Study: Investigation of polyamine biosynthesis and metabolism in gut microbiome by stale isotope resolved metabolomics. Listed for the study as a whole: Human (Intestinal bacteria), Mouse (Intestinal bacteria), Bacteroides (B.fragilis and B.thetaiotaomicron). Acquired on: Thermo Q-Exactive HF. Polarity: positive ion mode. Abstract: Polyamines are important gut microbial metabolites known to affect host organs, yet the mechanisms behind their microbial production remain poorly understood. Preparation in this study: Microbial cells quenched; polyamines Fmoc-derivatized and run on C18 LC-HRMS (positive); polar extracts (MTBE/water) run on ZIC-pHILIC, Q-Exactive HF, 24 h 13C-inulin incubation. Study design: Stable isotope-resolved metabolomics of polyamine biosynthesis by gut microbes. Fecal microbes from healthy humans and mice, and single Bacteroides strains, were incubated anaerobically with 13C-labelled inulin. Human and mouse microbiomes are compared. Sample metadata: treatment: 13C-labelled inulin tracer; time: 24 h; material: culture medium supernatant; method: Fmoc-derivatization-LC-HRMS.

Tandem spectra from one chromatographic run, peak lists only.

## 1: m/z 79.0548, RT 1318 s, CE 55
79.0548 (100), 53.0395 (29), 77.0392 (5), 63.9985 (2), 55.0187 (2)

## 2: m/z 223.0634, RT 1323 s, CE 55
209.0112 (100), 91.0579 (58), 73.0475 (31), 210.0116 (15), 207.0316 (12), 169.0346 (12), 214.9851 (10)

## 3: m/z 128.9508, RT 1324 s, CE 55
119.3683 (100), 82.0899 (85), 83.0792 (83), 97.2068 (82), 76.2903 (82)

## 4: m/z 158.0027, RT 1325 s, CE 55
97.0079 (100), 55.9352 (55), 125.0025 (48), 90.9481 (17), 106.9921 (16), 120.0236 (15), 72.9378 (14), 146.9611 (10), 78.9976 (9), 128.9507 (9), 125.9609 (9), 108.9584 (9), 148.0182 (8), 71.9299 (5), 130.0078 (5), 107.9506 (5), 113.9637 (5), 135.9451 (4)

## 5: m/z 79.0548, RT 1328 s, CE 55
79.0548 (100), 53.0394 (25), 77.0392 (5), 63.9985 (2), 55.0187 (2)

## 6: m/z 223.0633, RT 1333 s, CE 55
209.0113 (100), 91.0579 (36), 73.0474 (33), 210.0123 (14), 169.0343 (11), 207.0304 (8), 196.9752 (5), 214.9859 (5)

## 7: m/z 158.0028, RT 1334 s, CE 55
97.0080 (100), 55.9352 (94), 125.0025 (55), 72.9378 (39), 106.9921 (22), 128.9507 (21), 78.9977 (20), 90.9481 (20), 146.9611 (12), 71.9301 (11), 107.9507 (9), 135.9452 (7), 125.9612 (7), 89.9405 (7), 153.9559 (6), 95.0496 (5), 88.9688 (5), 57.0708 (4)

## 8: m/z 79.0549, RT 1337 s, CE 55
61.9555 (100), 54.3441 (98), 75.9626 (97)

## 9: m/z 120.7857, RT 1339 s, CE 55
83.9198 (100), 54.6843 (77)

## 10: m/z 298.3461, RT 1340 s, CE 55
185.7990 (100), 190.9434 (100), 263.2807 (93), 282.1593 (92), 256.0421 (85)

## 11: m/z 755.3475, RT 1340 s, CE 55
247.4960 (100), 75.0716 (92), 102.8431 (83), 91.9879 (82), 410.5901 (80), 704.2207 (78), 91.2276 (71), 70.6059 (68), 53.7979 (62)

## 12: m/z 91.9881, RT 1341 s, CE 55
74.6535 (100), 63.2576 (95)

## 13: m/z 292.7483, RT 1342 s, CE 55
236.1849 (100), 191.1479 (92), 266.1848 (86), 186.2004 (85), 129.8685 (82), 82.0518 (73)

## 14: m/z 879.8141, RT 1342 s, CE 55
658.1319 (100), 475.8151 (100), 180.1679 (97), 570.9515 (96), 81.9354 (95), 297.6839 (95), 250.9188 (94), 88.0186 (85), 62.9162 (83), 83.9459 (81), 246.7883 (81), 76.9027 (79)

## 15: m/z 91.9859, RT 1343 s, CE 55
72.1976 (100), 52.3215 (91)

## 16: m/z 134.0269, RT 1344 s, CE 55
96.0758 (100), 120.4752 (99), 126.4238 (91), 66.0554 (89), 79.0171 (87), 67.7788 (83), 83.4333 (76), 65.7087 (68)

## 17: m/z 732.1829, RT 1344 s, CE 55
237.7303 (100), 220.2486 (95), 227.7544 (92), 216.9707 (90), 429.2406 (85), 175.7976 (84), 145.1704 (81), 127.0173 (77), 57.9925 (75)

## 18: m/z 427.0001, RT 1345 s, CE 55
273.9123 (100), 63.0357 (68), 96.0357 (67), 56.9590 (61)

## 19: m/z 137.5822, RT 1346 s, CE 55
107.5833 (100), 76.8504 (87), 88.2262 (85), 64.0961 (78)

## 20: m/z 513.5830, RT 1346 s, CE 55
403.1595 (100), 232.1030 (95), 438.8057 (93), 139.9903 (92), 184.8002 (90), 87.0885 (87), 301.8577 (85)

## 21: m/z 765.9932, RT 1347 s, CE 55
100.0574 (100), 280.3461 (95), 718.4692 (91), 638.3923 (88), 56.0234 (65)

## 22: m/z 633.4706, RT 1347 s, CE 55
473.6719 (100), 262.2968 (99), 169.0665 (96), 125.9418 (93), 202.0307 (93), 175.0424 (88), 209.1841 (85)

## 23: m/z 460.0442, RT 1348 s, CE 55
197.5986 (100), 240.4436 (99), 168.4100 (93), 104.9136 (93), 155.2008 (90), 90.0676 (85), 52.8471 (82), 73.5143 (80), 53.7483 (74)

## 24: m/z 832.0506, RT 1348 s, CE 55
800.3536 (100), 155.9801 (98), 546.1364 (96), 263.0524 (94), 142.9099 (92), 243.0787 (89), 153.0182 (81), 155.0840 (80), 76.9950 (78)

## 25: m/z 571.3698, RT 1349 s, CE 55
315.2776 (100), 526.2271 (96), 464.8140 (89), 71.0472 (81), 128.9886 (79), 57.9190 (71)

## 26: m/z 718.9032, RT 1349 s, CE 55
690.5186 (100), 156.1932 (82), 503.1316 (81), 107.0257 (77), 250.0251 (72)

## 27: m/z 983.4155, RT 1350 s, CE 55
414.5905 (100), 877.6570 (95), 282.9951 (81), 71.3186 (80)

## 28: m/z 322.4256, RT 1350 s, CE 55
86.9244 (100), 117.9899 (95), 125.0562 (95), 155.9000 (90), 100.0140 (80)

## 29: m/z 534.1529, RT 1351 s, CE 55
354.1398 (100), 421.8986 (93), 169.9392 (93), 217.9827 (91), 205.9414 (90), 399.9258 (84), 52.9200 (64)

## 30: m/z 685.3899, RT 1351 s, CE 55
515.9940 (100), 265.2319 (96), 147.2232 (95), 157.3817 (93), 84.3705 (87), 103.3349 (86), 51.3198 (80), 50.9930 (76), 112.7375 (75), 76.4785 (73)
